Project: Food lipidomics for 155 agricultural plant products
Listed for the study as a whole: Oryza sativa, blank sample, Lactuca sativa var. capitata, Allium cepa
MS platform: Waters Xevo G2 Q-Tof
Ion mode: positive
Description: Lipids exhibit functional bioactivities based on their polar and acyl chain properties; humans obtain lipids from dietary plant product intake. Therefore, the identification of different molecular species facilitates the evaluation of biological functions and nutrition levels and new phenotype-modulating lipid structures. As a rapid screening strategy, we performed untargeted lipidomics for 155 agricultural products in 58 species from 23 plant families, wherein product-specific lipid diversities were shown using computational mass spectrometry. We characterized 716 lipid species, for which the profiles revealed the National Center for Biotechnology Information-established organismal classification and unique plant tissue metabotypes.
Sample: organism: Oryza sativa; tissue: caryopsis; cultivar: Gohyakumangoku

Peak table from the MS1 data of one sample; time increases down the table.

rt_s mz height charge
854 153.092 1.0e3 -
854 267.116 1.0e3 -
854 267.159 8.1e2 -
854 276.145 6.6e2 -
854 134.117 6.1e2 -
854 213.148 1.1e3 -
854 258.164 8.3e2 -
854 119.091 8.0e2 -
854 193.126 7.3e2 -
854 117.093 6.5e2 -
854 217.106 6.3e2 -
854 105.954 6.6e2 -
854 195.102 6.4e2 -
855 197.118 9.6e2 -
855 221.124 8.2e2 -
855 269.177 6.9e2 -
855 232.155 6.5e2 -
855 391.284 6.2e2 -
855 139.051 1.0e3 -
855 195.106 6.5e2 -
855 115.076 9.0e2 -
855 246.172 8.9e2 -
855 193.150 6.5e2 -
856 195.138 9.2e2 -
856 225.149 7.1e2 -
856 253.183 7.1e2 -
856 181.123 6.2e2 -
856 171.152 1.2e3 -
856 255.160 1.4e3 -
856 244.154 1.0e3 -
856 205.064 7.2e2 -
857 283.157 1.2e3 -
857 213.115 1.1e3 -
857 279.160 8.4e2 -
857 262.165 8.3e2 -
857 227.091 1.0e3 -
857 119.093 1.0e3 -
857 218.140 6.9e2 -
857 170.129 1.5e3 -
857 125.094 8.5e2 -
